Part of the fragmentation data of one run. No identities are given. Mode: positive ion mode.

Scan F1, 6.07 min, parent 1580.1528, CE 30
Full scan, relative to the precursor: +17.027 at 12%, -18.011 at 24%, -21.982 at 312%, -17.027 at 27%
<pre>
86.096:415
125.000:53
146.982:896
147.986:40
184.073:943
185.077:117
304.221:166
605.549:122
627.529:337
628.535:236
751.526:227
752.524:177
810.598:1000
811.602:930
</pre>

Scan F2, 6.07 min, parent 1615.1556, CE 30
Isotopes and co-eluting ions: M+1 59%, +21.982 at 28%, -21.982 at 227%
<pre>
86.096:334
120.966:395
146.982:282
164.008:584
184.073:1000
304.205:356
655.567:799
656.571:626
677.544:331
678.551:303
775.522:266
810.590:269
818.566:859
819.571:900
</pre>

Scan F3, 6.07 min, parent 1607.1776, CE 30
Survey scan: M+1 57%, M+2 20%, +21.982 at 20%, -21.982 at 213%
<pre>
86.096:332
146.982:878
184.073:591
304.220:104
605.549:162
606.558:85
627.532:334
628.534:235
751.523:268
752.524:224
810.597:1000
811.602:944
836.604:91
837.605:87
</pre>

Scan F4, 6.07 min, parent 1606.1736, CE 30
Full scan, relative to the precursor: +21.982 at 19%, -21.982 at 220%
<pre>
71.073:25
86.096:304
90.063:26
95.085:45
146.982:695
184.073:434
185.077:40
304.195:43
605.551:183
627.532:425
653.552:27
751.526:310
810.598:1000
836.610:93
</pre>

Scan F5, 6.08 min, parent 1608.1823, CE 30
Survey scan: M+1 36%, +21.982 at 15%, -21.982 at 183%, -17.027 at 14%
<pre>
86.096:500
146.982:1000
184.073:981
304.194:142
304.235:83
605.551:139
627.530:220
628.534:248
629.534:134
751.518:181
752.520:185
810.598:420
811.601:733
812.604:455
</pre>

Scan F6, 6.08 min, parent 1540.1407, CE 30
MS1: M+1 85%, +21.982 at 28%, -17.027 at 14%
<pre>
71.086:28
81.070:88
85.101:25
86.097:29
93.070:28
95.086:103
109.101:36
184.073:579
304.223:80
341.306:283
629.550:1000
770.559:34
788.614:100
1483.279:26
</pre>

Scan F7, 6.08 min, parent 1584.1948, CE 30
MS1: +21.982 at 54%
<pre>
86.096:78
125.000:44
146.982:11
184.073:1000
788.617:208
814.518:17
814.639:18
</pre>

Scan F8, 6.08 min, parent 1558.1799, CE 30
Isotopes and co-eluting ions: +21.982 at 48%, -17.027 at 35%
<pre>
86.096:86
125.000:47
184.073:1000
304.204:26
788.615:263
</pre>

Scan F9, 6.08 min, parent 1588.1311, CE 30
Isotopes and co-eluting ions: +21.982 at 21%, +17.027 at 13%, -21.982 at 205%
<pre>
120.966:698
164.008:796
184.073:709
304.228:130
629.546:318
630.550:138
651.527:292
652.531:266
677.546:417
678.550:330
792.554:670
793.553:644
818.567:1000
819.570:929
</pre>

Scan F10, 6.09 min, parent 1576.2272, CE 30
<pre>
86.096:86
104.107:14
125.000:49
184.073:1000
198.089:16
304.229:12
788.615:182
1576.230:66
</pre>

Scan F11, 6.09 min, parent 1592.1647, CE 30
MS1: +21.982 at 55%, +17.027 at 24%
<pre>
71.086:56
81.070:126
85.101:57
91.054:62
95.085:138
97.101:43
109.101:60
119.086:64
133.101:46
146.982:54
184.073:436
304.202:146
655.565:1000
656.570:849
</pre>

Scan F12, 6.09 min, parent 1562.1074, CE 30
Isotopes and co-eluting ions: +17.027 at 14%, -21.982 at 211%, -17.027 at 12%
<pre>
120.966:309
146.982:56
164.008:388
184.073:424
280.913:53
304.229:103
364.559:54
629.551:180
644.075:59
651.531:601
749.502:100
792.551:1000
810.586:179
841.550:54
</pre>

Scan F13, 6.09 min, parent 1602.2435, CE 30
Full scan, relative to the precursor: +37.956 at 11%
<pre>
71.073:12
86.096:139
125.000:57
146.982:55
184.073:1000
198.089:15
304.222:37
627.527:18
751.522:21
788.611:121
810.592:79
814.635:116
1335.452:12
1602.227:104
</pre>

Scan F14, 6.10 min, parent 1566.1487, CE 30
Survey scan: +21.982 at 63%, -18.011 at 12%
<pre>
71.085:81
79.054:33
81.070:77
85.101:35
91.054:62
93.070:59
95.085:129
97.101:32
109.101:82
184.073:153
304.223:68
341.304:199
629.550:675
655.565:1000
</pre>

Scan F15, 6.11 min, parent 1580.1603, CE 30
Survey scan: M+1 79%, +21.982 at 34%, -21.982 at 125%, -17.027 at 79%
<pre>
86.096:160
146.982:433
146.993:55
174.946:52
184.073:367
304.212:361
569.063:59
605.550:81
627.530:254
629.557:52
712.791:65
751.519:258
769.658:57
810.600:1000
</pre>

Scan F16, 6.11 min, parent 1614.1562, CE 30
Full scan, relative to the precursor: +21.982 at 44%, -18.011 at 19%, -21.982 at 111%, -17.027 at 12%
<pre>
120.966:660
146.982:216
164.008:316
184.073:657
279.255:180
304.192:316
304.231:282
442.057:186
655.567:216
656.573:301
677.551:237
776.523:271
818.565:822
819.566:1000
</pre>

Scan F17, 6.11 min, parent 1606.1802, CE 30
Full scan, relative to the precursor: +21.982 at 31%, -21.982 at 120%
<pre>
86.097:452
146.982:1000
167.980:172
184.074:517
304.219:483
465.238:131
628.536:127
653.548:135
810.594:521
811.597:499
814.529:233
815.537:350
836.606:376
837.611:175
</pre>

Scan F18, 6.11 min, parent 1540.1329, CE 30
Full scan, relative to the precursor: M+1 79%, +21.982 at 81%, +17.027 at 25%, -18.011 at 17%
<pre>
85.101:82
120.966:120
164.009:116
184.074:286
217.699:65
238.244:66
304.193:177
304.234:102
341.305:223
579.535:65
629.551:1000
743.535:85
819.566:104
1196.139:65
</pre>

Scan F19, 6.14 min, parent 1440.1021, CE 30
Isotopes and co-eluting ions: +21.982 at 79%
<pre>
71.086:37
81.070:21
85.101:32
118.046:21
239.790:21
244.208:24
304.193:60
304.231:42
460.527:20
579.534:1000
720.551:24
</pre>

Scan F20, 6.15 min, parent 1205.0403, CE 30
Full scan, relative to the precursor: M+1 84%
<pre>
304.221:86
588.532:1000
639.376:29
639.496:677
685.376:20
</pre>

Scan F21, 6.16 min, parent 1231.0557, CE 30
<pre>
87.890:25
201.073:31
304.202:120
378.467:28
436.519:28
588.533:995
665.511:1000
</pre>

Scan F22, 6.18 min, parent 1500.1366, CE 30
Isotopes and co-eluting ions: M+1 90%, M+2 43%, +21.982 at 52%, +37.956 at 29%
<pre>
81.070:104
83.085:68
95.085:109
97.101:39
109.101:62
304.197:90
363.288:164
364.262:99
391.320:327
392.294:71
605.442:35
605.550:1000
605.659:40
711.831:35
</pre>

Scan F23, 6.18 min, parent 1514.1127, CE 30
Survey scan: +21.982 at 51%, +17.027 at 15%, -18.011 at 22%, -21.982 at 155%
<pre>
71.085:17
81.070:20
85.391:25
86.942:23
95.086:21
120.966:302
145.998:20
164.008:369
184.073:28
304.228:51
605.548:172
627.532:255
725.513:153
768.550:1000
</pre>

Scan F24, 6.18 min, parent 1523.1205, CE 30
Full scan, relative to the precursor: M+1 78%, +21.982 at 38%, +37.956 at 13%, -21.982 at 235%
<pre>
120.966:700
145.997:78
164.008:1000
304.213:361
605.545:233
606.555:128
627.531:77
628.533:210
725.516:90
733.515:115
768.552:614
769.554:587
776.556:410
777.552:507
</pre>

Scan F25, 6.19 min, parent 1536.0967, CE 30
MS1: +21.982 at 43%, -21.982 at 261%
<pre>
87.834:26
87.839:15
124.938:13
167.979:103
184.074:235
185.078:21
304.212:78
441.240:64
443.257:17
463.223:21
506.261:76
508.273:23
605.549:60
790.532:1000
</pre>

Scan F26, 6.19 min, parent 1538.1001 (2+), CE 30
<pre>
120.967:62
146.981:57
164.007:40
167.980:161
184.074:162
304.221:143
441.235:58
605.549:150
710.393:48
768.547:53
790.531:659
791.534:1000
792.541:622
907.965:46
</pre>

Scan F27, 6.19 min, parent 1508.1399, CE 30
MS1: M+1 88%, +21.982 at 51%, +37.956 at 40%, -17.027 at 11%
<pre>
81.070:113
95.085:75
121.101:62
135.116:61
172.199:63
184.074:534
304.199:247
363.288:213
364.262:370
391.321:1000
605.540:80
613.553:205
709.983:60
754.569:80
</pre>

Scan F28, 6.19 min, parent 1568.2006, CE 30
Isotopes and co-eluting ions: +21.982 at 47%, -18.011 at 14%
<pre>
73.515:27
86.097:87
125.902:26
150.188:26
167.981:30
184.073:1000
294.395:27
304.225:111
339.333:27
790.526:53
791.530:40
814.626:41
822.638:145
1117.948:30
</pre>

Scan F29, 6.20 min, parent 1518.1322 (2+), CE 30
<pre>
95.085:95
120.966:238
164.008:441
304.189:207
605.550:1000
606.553:109
631.564:934
710.343:84
725.511:86
768.550:476
769.551:115
770.553:83
771.558:104
776.549:96
</pre>

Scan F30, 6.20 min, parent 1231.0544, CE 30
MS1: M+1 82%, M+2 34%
<pre>
253.315:93
297.795:99
304.229:504
363.031:110
588.531:1000
665.510:880
713.407:147
</pre>

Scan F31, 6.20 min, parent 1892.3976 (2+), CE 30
<pre>
120.966:373
164.008:612
304.209:235
605.548:466
606.555:177
627.525:211
725.506:152
726.509:120
768.550:1000
769.553:642
770.556:147
776.554:176
790.532:293
791.534:171
</pre>

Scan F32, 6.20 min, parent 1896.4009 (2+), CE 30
<pre>
120.966:316
164.008:652
304.207:363
605.546:570
606.555:260
627.530:272
628.535:125
725.505:124
768.554:1000
769.559:544
770.558:104
776.555:274
777.557:150
790.530:349
</pre>

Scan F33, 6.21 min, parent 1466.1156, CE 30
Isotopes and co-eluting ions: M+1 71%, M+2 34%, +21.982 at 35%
<pre>
224.939:136
304.212:747
579.532:1000
605.552:996
</pre>

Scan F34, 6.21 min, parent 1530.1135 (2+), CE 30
<pre>
75.772:178
114.487:164
120.966:238
164.008:666
184.071:209
304.219:701
347.672:172
605.548:720
733.516:270
768.548:187
776.551:1000
790.529:849
791.534:299
798.531:200
</pre>

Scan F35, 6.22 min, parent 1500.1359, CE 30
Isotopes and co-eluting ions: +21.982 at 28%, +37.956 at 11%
<pre>
71.086:47
81.070:135
83.085:75
93.070:55
95.085:146
97.102:64
109.101:71
121.101:62
135.117:55
363.289:49
364.261:184
391.321:445
605.550:1000
613.553:58
</pre>

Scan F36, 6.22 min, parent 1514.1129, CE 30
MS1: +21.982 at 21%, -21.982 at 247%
<pre>
81.070:24
83.085:23
85.390:33
95.085:38
97.101:23
120.966:369
164.008:517
184.073:26
304.215:34
441.235:32
605.550:240
627.532:359
725.507:186
768.551:1000
</pre>

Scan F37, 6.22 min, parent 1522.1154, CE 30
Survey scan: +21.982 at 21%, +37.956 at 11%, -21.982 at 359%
<pre>
81.070:26
93.070:26
95.085:32
120.966:344
164.008:507
304.192:55
605.549:216
627.535:279
635.536:42
711.935:47
725.510:179
733.516:210
768.550:1000
776.556:737
</pre>

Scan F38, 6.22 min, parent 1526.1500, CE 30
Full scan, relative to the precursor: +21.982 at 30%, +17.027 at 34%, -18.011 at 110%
<pre>
81.070:216
95.085:262
120.966:90
164.008:183
304.204:220
364.261:89
391.321:451
417.335:220
605.549:1000
631.563:497
639.572:85
768.548:161
790.538:411
791.533:239
</pre>

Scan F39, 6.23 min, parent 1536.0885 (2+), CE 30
<pre>
87.833:32
167.980:73
184.074:90
185.990:28
304.218:42
441.237:64
443.252:30
506.261:52
605.555:52
747.487:28
768.551:25
790.532:1000
790.704:15
1536.109:15
</pre>

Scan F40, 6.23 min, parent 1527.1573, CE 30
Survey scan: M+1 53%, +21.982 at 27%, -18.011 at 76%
<pre>
81.070:280
95.086:474
109.101:167
164.009:337
184.073:274
304.225:348
391.323:703
392.324:319
417.336:175
605.552:1000
606.554:792
631.561:415
632.564:421
768.556:273
</pre>

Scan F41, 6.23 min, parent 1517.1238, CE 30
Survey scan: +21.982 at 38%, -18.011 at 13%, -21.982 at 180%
<pre>
95.085:125
120.966:912
164.009:1000
184.073:130
304.196:390
605.546:229
606.551:399
607.562:144
628.530:159
629.548:151
768.550:441
769.549:772
770.553:807
771.563:221
</pre>

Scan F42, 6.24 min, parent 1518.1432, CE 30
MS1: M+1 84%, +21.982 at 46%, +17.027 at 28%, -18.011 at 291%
<pre>
81.070:147
83.086:109
95.086:111
97.101:105
109.101:53
120.966:108
164.009:140
184.073:176
304.222:151
605.551:1000
631.565:951
711.886:44
768.550:176
770.560:61
</pre>

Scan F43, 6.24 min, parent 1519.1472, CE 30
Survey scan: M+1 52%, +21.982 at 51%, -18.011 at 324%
<pre>
81.070:241
95.085:206
97.101:98
109.101:92
120.966:120
121.101:91
164.008:210
184.074:449
304.203:322
605.551:1000
606.552:709
631.565:931
632.568:862
768.543:267
</pre>

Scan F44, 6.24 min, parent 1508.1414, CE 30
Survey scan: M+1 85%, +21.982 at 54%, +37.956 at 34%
<pre>
76.280:96
93.070:176
97.138:93
156.608:100
184.074:472
304.207:500
363.288:135
364.261:487
391.319:1000
497.174:118
568.054:99
613.555:176
710.335:126
862.688:124
</pre>

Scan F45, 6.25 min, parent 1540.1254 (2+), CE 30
<pre>
120.966:479
164.008:905
184.072:116
304.212:309
605.543:142
627.530:106
631.559:107
653.545:285
710.277:83
725.505:112
768.548:730
790.530:229
791.532:87
794.568:1000
</pre>

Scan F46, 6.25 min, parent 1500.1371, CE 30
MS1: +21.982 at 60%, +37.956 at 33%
<pre>
79.054:36
81.070:106
83.085:41
95.085:115
109.101:68
121.101:43
184.074:114
304.198:89
363.287:47
364.259:184
391.321:402
605.550:1000
613.548:42
754.577:43
</pre>

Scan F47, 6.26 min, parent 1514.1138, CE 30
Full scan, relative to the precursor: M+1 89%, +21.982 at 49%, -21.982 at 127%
<pre>
81.070:18
85.391:19
95.086:20
120.966:279
146.981:18
154.346:20
164.008:323
224.957:19
304.200:79
605.551:163
627.528:203
711.800:25
725.509:176
768.553:1000
</pre>

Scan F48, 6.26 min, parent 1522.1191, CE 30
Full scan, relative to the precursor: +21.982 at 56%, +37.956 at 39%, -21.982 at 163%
<pre>
105.344:100
120.966:408
164.009:532
184.075:101
230.310:99
304.203:493
384.675:84
627.531:189
725.507:133
733.505:128
768.556:1000
776.554:547
850.056:102
923.265:98
</pre>

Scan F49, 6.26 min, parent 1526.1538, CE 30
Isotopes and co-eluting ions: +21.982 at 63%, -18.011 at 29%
<pre>
81.070:216
95.086:172
121.101:117
184.073:442
304.210:530
305.634:123
391.321:538
417.334:112
605.549:1000
631.084:106
631.569:391
710.345:161
1383.518:109
1399.385:105
</pre>

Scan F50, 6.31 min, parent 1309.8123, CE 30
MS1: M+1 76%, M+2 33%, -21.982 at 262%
<pre>
104.993:25
132.987:93
293.349:24
304.209:120
336.066:1000
834.672:52
942.887:25
996.732:448
1291.779:106
1309.808:604
</pre>

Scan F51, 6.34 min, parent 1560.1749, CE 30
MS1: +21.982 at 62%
<pre>
81.070:70
83.086:47
91.055:52
93.070:70
95.086:125
121.101:61
135.117:44
184.073:47
304.211:225
307.298:46
389.305:1000
392.293:410
639.571:76
712.499:46
</pre>

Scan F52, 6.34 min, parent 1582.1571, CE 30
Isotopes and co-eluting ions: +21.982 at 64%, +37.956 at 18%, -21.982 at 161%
<pre>
75.329:56
102.933:52
120.966:353
164.008:334
184.073:91
304.191:116
304.230:130
307.301:53
652.071:62
662.562:73
759.523:263
760.529:239
802.574:892
803.576:1000
</pre>

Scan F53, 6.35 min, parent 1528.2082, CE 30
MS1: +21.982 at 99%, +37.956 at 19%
<pre>
83.293:20
86.097:77
125.000:22
172.992:25
184.073:1000
185.077:46
304.220:105
370.621:22
382.137:20
559.406:24
712.116:27
748.615:151
749.619:151
926.551:24
</pre>

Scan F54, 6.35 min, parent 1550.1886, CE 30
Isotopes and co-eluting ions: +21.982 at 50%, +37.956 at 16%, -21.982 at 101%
<pre>
71.086:165
85.101:85
86.096:241
146.982:284
164.901:50
197.221:52
304.212:372
464.890:58
565.556:112
711.528:498
712.674:70
770.457:64
770.603:1000
825.548:62
</pre>

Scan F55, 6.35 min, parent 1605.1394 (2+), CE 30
<pre>
91.614:43
91.725:30
124.937:41
167.980:159
185.990:88
304.220:103
781.508:34
782.512:30
802.561:83
824.554:1000
825.383:48
825.556:961
2416.746:28
2951.247:28
</pre>

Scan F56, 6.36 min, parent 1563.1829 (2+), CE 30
<pre>
76.149:144
94.922:121
126.298:127
184.074:234
281.333:134
304.222:457
389.305:1000
390.305:858
391.309:266
392.292:294
484.571:149
782.580:167
798.843:143
1685.059:145
</pre>

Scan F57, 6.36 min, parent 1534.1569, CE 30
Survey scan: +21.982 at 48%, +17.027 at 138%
<pre>
81.070:186
93.070:153
107.086:104
113.871:102
114.844:87
121.101:108
203.179:132
294.318:149
304.194:303
304.231:165
363.290:543
389.305:1000
392.293:409
710.299:132
</pre>

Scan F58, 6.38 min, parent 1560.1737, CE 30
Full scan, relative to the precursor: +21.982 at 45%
<pre>
79.054:52
81.070:112
91.054:48
93.070:69
95.085:82
107.085:48
121.101:67
294.316:72
304.215:52
307.299:62
389.305:1000
392.292:366
639.570:138
780.592:83
</pre>

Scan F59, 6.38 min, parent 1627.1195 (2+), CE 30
<pre>
167.979:372
172.941:51
185.992:76
228.158:56
273.518:52
304.205:264
317.362:60
329.198:53
710.336:64
781.504:85
824.553:1000
825.560:855
1627.115:753
3106.540:62
</pre>

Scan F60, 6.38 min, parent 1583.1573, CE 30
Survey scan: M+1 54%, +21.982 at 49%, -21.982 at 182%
<pre>
81.070:110
95.086:111
120.966:494
145.998:100
164.008:486
304.206:185
307.299:132
491.251:110
661.551:156
662.550:130
759.531:330
760.534:269
802.571:1000
803.574:801
</pre>

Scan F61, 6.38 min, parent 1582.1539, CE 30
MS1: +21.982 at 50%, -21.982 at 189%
<pre>
81.070:25
89.171:32
92.579:22
93.808:22
95.085:20
120.966:251
145.998:33
164.008:251
304.225:98
307.300:31
491.253:94
661.549:160
759.530:356
802.572:1000
</pre>

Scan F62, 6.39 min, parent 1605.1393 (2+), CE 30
<pre>
124.938:91
138.450:24
167.979:222
185.990:46
248.376:24
304.187:60
304.228:85
311.697:27
573.786:30
712.627:28
781.510:41
802.559:36
824.554:1000
825.557:917
</pre>

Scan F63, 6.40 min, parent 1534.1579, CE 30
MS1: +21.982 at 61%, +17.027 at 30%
<pre>
75.830:90
109.101:131
109.273:97
118.477:90
135.019:90
136.691:98
294.316:196
304.224:475
315.767:100
363.289:472
389.304:1000
392.292:508
457.041:98
1243.863:100
</pre>

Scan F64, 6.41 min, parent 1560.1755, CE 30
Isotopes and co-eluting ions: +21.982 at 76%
<pre>
79.054:100
81.070:140
93.070:122
95.085:121
107.086:80
294.315:113
304.190:144
304.230:166
389.305:1000
390.308:444
392.290:443
448.309:81
730.261:77
1091.396:110
</pre>

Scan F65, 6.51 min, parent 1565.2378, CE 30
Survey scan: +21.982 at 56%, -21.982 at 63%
<pre>
86.096:239
92.848:27
146.982:191
184.073:172
184.900:27
304.224:93
359.067:22
612.606:24
652.599:794
712.076:26
776.594:516
835.666:1000
1007.377:24
1100.447:23
</pre>

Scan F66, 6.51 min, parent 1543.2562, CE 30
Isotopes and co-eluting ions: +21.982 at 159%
<pre>
86.096:64
124.999:46
163.577:13
184.073:1000
185.076:51
198.839:11
298.929:13
304.197:52
318.897:12
330.451:12
338.663:12
712.541:13
813.682:51
814.681:50
</pre>

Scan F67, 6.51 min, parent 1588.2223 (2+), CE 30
<pre>
86.096:317
146.982:256
184.073:267
192.629:48
304.196:99
652.598:1000
653.604:764
774.536:156
775.541:50
776.592:688
777.596:635
835.665:643
836.678:519
1588.225:386
</pre>

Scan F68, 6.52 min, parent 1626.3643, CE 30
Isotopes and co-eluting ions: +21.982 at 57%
<pre>
86.096:87
104.107:15
125.000:57
184.073:1000
185.077:57
198.089:10
304.214:18
813.682:52
814.686:63
</pre>

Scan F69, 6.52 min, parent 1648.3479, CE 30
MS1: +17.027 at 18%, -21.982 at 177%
<pre>
71.073:33
72.508:29
86.096:337
146.982:302
198.088:30
304.202:122
652.599:1000
653.603:794
654.603:27
776.591:674
777.595:455
835.666:825
836.496:28
836.669:835
</pre>

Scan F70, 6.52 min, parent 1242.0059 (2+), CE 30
<pre>
86.096:284
146.982:229
304.206:68
612.607:39
652.474:26
652.600:939
653.603:315
776.592:696
777.598:312
835.667:1000
836.669:402
837.662:70
1648.327:28
1649.299:63
</pre>

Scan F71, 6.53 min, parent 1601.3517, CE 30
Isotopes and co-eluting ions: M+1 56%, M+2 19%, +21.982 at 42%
<pre>
86.096:91
104.107:22
125.000:53
184.073:1000
185.076:44
304.208:27
787.670:32
788.673:31
813.685:29
814.688:40
1601.342:30
</pre>

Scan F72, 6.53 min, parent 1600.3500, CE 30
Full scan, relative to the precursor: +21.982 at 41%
<pre>
86.096:110
98.984:15
104.107:18
125.000:56
184.073:1000
304.194:18
652.600:16
787.667:43
813.685:42
835.663:17
</pre>

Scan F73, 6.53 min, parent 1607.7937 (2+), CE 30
<pre>
86.097:278
146.982:113
184.073:1000
185.077:48
304.199:94
626.585:52
652.600:369
653.605:254
776.590:317
777.597:182
809.644:118
813.682:48
835.664:387
836.665:211
</pre>

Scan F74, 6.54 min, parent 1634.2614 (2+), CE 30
<pre>
86.097:343
146.982:191
184.074:324
304.203:317
604.819:58
626.582:61
652.597:879
653.600:670
712.927:65
776.594:681
777.594:460
835.664:1000
836.671:940
974.848:57
</pre>

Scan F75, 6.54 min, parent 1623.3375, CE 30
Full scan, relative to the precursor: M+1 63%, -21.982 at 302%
<pre>
86.096:815
146.982:561
626.584:673
627.590:461
652.602:804
653.604:554
750.578:396
751.576:432
776.592:479
777.593:459
809.651:864
810.654:806
835.669:1000
836.671:911
</pre>

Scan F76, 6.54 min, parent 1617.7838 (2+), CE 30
<pre>
86.096:226
146.982:208
184.074:327
304.192:97
652.601:977
653.597:335
776.592:750
777.589:244
809.647:73
820.570:69
835.668:1000
836.673:337
837.639:61
1587.214:64
</pre>

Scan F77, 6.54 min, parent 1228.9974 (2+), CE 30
<pre>
86.096:372
146.982:271
626.587:414
627.585:111
652.599:824
653.602:322
750.578:325
751.584:159
776.593:761
777.600:248
809.649:536
810.650:241
835.665:1000
836.668:444
</pre>

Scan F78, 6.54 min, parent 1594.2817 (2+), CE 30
<pre>
86.096:200
146.981:34
184.073:1000
304.195:108
626.586:51
652.600:272
653.604:54
712.745:31
776.586:145
777.588:36
814.688:44
835.661:150
836.664:33
842.579:28
</pre>

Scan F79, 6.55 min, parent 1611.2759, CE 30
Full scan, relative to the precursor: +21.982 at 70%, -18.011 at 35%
<pre>
71.073:12
86.096:94
104.107:11
125.000:43
146.982:12
184.073:1000
304.210:47
652.600:28
653.604:13
776.595:13
809.654:11
813.682:85
835.661:37
836.666:12
</pre>

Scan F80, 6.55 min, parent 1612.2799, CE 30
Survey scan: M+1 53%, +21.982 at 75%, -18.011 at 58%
<pre>
86.096:113
90.349:11
104.107:16
125.000:55
184.073:1000
185.077:71
304.222:33
652.600:14
653.604:13
776.582:13
813.682:22
814.680:40
835.669:15
1284.198:11
</pre>

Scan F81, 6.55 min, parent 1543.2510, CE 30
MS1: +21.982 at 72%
<pre>
86.096:78
125.000:38
184.073:1000
304.220:21
813.683:50
</pre>

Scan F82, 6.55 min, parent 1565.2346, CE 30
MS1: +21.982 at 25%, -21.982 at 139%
<pre>
86.096:326
146.982:315
150.500:28
184.074:290
304.202:145
618.783:28
652.599:930
653.603:660
711.957:42
776.591:486
777.595:523
835.666:860
836.668:1000
898.755:32
</pre>

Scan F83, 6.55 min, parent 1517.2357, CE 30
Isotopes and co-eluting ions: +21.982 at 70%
<pre>
85.228:16
86.096:60
125.000:26
184.073:1000
304.219:65
355.168:17
710.352:24
787.661:36
821.287:19
1106.928:19
1209.321:17
1270.669:18
1426.254:16
1501.315:25
</pre>

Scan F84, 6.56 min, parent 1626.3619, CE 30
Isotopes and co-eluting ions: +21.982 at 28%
<pre>
71.073:13
86.096:103
98.984:13
104.107:18
125.000:63
184.073:1000
185.077:56
813.685:41
814.686:43
</pre>

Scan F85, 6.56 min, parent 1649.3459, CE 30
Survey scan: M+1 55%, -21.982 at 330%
<pre>
71.073:66
86.096:406
92.848:25
146.982:262
198.089:50
304.192:28
612.610:44
652.601:999
653.604:740
776.593:572
777.596:478
835.666:999
836.669:1000
1649.357:133
</pre>

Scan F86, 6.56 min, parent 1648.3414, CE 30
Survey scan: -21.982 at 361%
<pre>
71.073:30
72.508:35
86.096:242
86.285:16
92.848:37
146.982:175
198.089:36
304.199:31
612.608:29
652.600:975
652.693:17
776.592:583
835.666:1000
1648.356:56
</pre>

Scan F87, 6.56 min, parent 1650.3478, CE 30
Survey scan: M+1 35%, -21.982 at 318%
<pre>
86.096:318
146.982:242
304.192:41
304.231:36
652.600:588
653.603:777
654.606:272
776.593:400
777.596:528
778.599:223
835.666:630
836.668:1000
837.671:461
1650.366:135
</pre>

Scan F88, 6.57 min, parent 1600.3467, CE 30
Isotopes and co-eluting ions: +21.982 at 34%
<pre>
71.073:12
86.096:95
98.984:11
104.107:18
125.000:54
184.073:1000
185.077:55
787.668:30
788.671:29
813.685:31
814.686:30
</pre>

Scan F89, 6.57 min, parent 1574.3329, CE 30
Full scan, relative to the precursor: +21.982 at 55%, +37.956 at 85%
<pre>
86.096:113
104.107:21
125.000:63
184.073:1000
185.077:63
304.204:23
787.665:50
788.673:54
</pre>

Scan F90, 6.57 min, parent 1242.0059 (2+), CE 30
<pre>
72.508:37
86.097:335
86.285:30
92.848:27
146.982:208
304.222:86
652.600:979
653.606:327
776.592:757
777.596:273
835.666:1000
836.668:401
1648.320:37
1649.320:38
</pre>

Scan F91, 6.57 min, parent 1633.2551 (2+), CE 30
<pre>
86.096:208
146.981:142
184.074:238
304.220:155
328.945:31
612.619:31
634.080:33
652.600:775
776.593:515
809.648:38
835.666:1000
836.654:42
1349.985:32
2084.032:36
</pre>

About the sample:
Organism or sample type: Homo sapiens
Instrument: Thermo Q Exactive HF hybrid Orbitrap
Time: 12 days
Genotype: wild type
Material: iPSC-derived cardiomyocytes
Mass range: highmz
Treatment: fatty acid supplementation
Method: reversed phase C18, positive mode
Title: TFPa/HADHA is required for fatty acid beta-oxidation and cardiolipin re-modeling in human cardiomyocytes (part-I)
